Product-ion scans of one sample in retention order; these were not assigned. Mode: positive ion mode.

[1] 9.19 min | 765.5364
BEGIN PEAKS
	765.5350;100
END PEAKS

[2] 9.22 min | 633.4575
BEGIN PEAKS
	632.4500;1
	633.4534;100
END PEAKS

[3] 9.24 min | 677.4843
BEGIN PEAKS
	677.4793;100
END PEAKS

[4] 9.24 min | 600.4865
BEGIN PEAKS
	215.1268;100
	216.1322;18
	311.2932;81
	312.2966;25
	313.2976;5
END PEAKS

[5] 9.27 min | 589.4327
BEGIN PEAKS
	589.4286;100
END PEAKS

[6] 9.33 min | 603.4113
BEGIN PEAKS
	311.2961;3
	545.4034;5
	546.4108;2
	599.8884;2
	600.3865;2
	601.3973;2
	601.4938;2
	603.4081;100
END PEAKS

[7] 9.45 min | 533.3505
BEGIN PEAKS
	133.0857;2
	144.0768;3
	166.0901;2
	177.1085;5
	530.3655;4
	530.8372;2
	531.3829;3
	533.3476;100
END PEAKS

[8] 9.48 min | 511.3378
BEGIN PEAKS
	133.0868;5
	177.1115;8
	289.1640;5
	508.3201;4
	508.8238;6
	511.3344;100
END PEAKS

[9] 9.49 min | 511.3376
BEGIN PEAKS
	133.0833;4
	144.0741;6
	177.1074;3
	333.1881;3
	413.2826;3
	481.2640;3
	509.8274;3
	511.3349;100
END PEAKS

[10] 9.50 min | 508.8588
BEGIN PEAKS
	144.0744;70
	166.0885;36
	177.1145;100
	333.1879;64
	377.2115;37
END PEAKS

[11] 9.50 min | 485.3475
BEGIN PEAKS
	166.0897;2
	177.1129;4
	188.0995;3
	333.1868;3
	377.2161;3
	425.3301;2
	464.2979;2
	481.2691;5
	485.3464;100
END PEAKS

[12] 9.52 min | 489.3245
BEGIN PEAKS
	133.0891;4
	144.0759;5
	177.1117;3
	221.1322;3
	333.1911;4
	377.2149;4
	471.3392;3
	481.2522;4
	486.3527;10
	486.8110;6
	487.3476;5
	489.3226;100
END PEAKS

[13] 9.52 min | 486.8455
BEGIN PEAKS
	133.0862;6
	144.0786;8
	166.0905;6
	177.1125;6
	377.2162;4
	419.2278;5
	481.2642;3
	485.3455;100
END PEAKS

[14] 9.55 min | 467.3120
BEGIN PEAKS
	221.1394;3
	333.1886;3
	421.2445;3
	437.2368;3
	464.2947;3
	464.8051;3
	467.3090;100
END PEAKS

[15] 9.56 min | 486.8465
BEGIN PEAKS
	177.1098;7
	275.1122;6
	377.2189;6
	485.3461;100
END PEAKS

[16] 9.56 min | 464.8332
BEGIN PEAKS
	144.0784;60
	177.1196;59
	333.1870;100
	421.2400;62
END PEAKS

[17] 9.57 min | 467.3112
BEGIN PEAKS
	133.0863;6
	177.1108;6
	464.2887;8
	464.8017;7
	467.3058;100
END PEAKS

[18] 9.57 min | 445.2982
BEGIN PEAKS
	233.0658;12
	442.3191;32
	442.7828;32
	443.3172;23
	445.2944;100
END PEAKS

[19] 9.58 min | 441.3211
BEGIN PEAKS
	277.0952;3
	420.2711;3
	441.3180;100
END PEAKS

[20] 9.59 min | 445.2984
BEGIN PEAKS
	311.2942;12
	442.3193;24
	442.8002;10
	443.3237;21
	445.2938;100
END PEAKS

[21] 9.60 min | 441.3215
BEGIN PEAKS
	311.2932;6
	377.2104;4
	441.3197;100
END PEAKS

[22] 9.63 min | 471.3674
BEGIN PEAKS
	471.3658;100
END PEAKS

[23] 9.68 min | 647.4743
BEGIN PEAKS
	647.4702;100
END PEAKS

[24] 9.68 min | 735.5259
BEGIN PEAKS
	735.5217;100
END PEAKS

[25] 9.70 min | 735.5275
BEGIN PEAKS
	735.5218;100
END PEAKS

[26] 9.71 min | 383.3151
BEGIN PEAKS
	338.3765;6
	350.3749;6
	368.3867;17
	383.3135;100
END PEAKS

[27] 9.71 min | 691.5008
BEGIN PEAKS
	689.4241;1
	691.4963;100
END PEAKS

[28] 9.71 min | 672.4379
BEGIN PEAKS
	133.0848;4
	377.2175;4
	672.4358;100
END PEAKS

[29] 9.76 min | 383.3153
BEGIN PEAKS
	109.0991;4
	338.3766;13
	350.3741;8
	368.3864;33
	383.3132;100
END PEAKS

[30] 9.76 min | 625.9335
BEGIN PEAKS
	133.0864;67
	144.0757;70
	166.0883;44
	177.1124;100
	188.1035;28
	210.1191;25
	283.2665;28
	333.1874;38
	421.2382;31
END PEAKS

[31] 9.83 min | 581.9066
BEGIN PEAKS
	133.0842;72
	166.0939;35
	177.1122;100
	199.1338;61
	283.2642;56
	311.2963;36
	333.1918;39
	377.2115;46
	457.3104;30
	569.3098;35
END PEAKS

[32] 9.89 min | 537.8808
BEGIN PEAKS
	133.0852;100
	144.0737;30
	166.0901;26
	177.1114;57
	333.1937;37
	377.2141;42
	419.2184;35
	525.2822;26
END PEAKS

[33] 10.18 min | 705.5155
BEGIN PEAKS
	703.5035;3
	705.5103;100
END PEAKS

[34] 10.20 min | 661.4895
BEGIN PEAKS
	641.3997;3
	661.4852;100
END PEAKS

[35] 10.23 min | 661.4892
BEGIN PEAKS
	659.4657;3
	661.4867;100
END PEAKS

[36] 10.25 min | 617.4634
BEGIN PEAKS
	617.4600;100
END PEAKS

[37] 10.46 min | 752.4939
BEGIN PEAKS
	144.0808;11
	166.0861;8
	177.1106;7
	221.1444;7
	752.4866;100
END PEAKS

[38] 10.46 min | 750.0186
BEGIN PEAKS
	133.0847;100
	166.0882;83
	177.1099;71
	188.1006;46
	221.1385;43
	377.2139;29
	413.2819;29
	701.3859;32
END PEAKS

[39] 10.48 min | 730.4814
BEGIN PEAKS
	133.0871;6
	144.0764;7
	166.0891;7
	188.1041;4
	210.1145;5
	232.1244;4
	333.1886;5
	377.2144;4
	730.4752;100
END PEAKS

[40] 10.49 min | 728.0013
BEGIN PEAKS
	133.0859;80
	144.0769;77
	166.0880;52
	177.1104;85
	188.1031;54
	221.1407;100
	377.2216;59
	421.2339;54
	499.3459;54
END PEAKS

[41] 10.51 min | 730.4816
BEGIN PEAKS
	133.0861;5
	144.0767;9
	166.0909;8
	177.1130;8
	730.4769;100
END PEAKS

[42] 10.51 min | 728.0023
BEGIN PEAKS
	133.0887;90
	144.0763;90
	166.0890;100
	177.1107;69
	221.1372;68
	333.1885;79
	471.3350;83
END PEAKS

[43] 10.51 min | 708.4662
BEGIN PEAKS
	144.0777;5
	166.0899;3
	177.1120;6
	188.1069;3
	314.7517;3
	333.1874;3
	377.2122;3
	708.4678;100
END PEAKS

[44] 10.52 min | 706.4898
BEGIN PEAKS
	124.0802;25
	131.0721;26
	133.0866;50
	144.0764;64
	166.0905;46
	177.1121;100
	210.1125;32
	221.1411;23
	333.1905;32
	377.2240;54
	419.2166;24
	421.2394;32
	701.3873;25
END PEAKS

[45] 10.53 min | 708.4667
BEGIN PEAKS
	133.0836;4
	144.0742;7
	166.0904;5
	177.1106;5
	188.1014;3
	210.1157;2
	377.2137;3
	421.2351;2
	455.3411;2
	657.3674;2
	708.4639;100
END PEAKS

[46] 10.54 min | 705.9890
BEGIN PEAKS
	133.0868;63
	144.0772;100
	166.0883;46
	177.1125;89
	188.0988;66
	254.1369;25
	333.1937;28
	336.2485;27
	377.2162;27
	413.2957;30
	421.2411;39
	463.2516;29
END PEAKS

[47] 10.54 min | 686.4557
BEGIN PEAKS
	133.0853;9
	144.0786;6
	166.0876;6
	333.1871;4
	377.2129;4
	421.2480;3
	513.3739;3
	686.4501;100
END PEAKS

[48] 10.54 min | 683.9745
BEGIN PEAKS
	133.0850;54
	144.0775;74
	155.1062;29
	166.0857;30
	177.1116;100
	188.1000;45
	221.1403;69
	265.1598;21
	333.1906;25
	336.2445;35
	377.2126;34
	419.2292;22
	421.2311;28
END PEAKS

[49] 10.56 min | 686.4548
BEGIN PEAKS
	133.0840;7
	144.0771;3
	166.0918;2
	177.1123;3
	188.1020;2
	199.0934;2
	377.2112;2
	419.2152;2
	421.2425;2
	471.3264;2
	657.3510;2
	686.4498;100
END PEAKS

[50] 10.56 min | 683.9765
BEGIN PEAKS
	133.0845;70
	144.0770;100
	166.0876;65
	177.1102;71
	188.1027;21
	210.1155;17
	221.1375;23
	243.1439;20
	265.1603;17
	283.1806;17
	309.1922;22
	333.1884;36
	377.2068;30
	421.2476;17
	469.3393;19
END PEAKS

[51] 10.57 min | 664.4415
BEGIN PEAKS
	131.0680;2
	133.0836;2
	144.0751;2
	166.0870;4
	177.1120;3
	210.1105;3
	221.1380;2
	232.1286;3
	265.1652;3
	377.2139;3
	664.4354;100
END PEAKS

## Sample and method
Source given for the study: Homo sapiens
Instrument: maXis
Material: child mattress dust
Health: no asthma
Dataset: Mattress Dust
Accession: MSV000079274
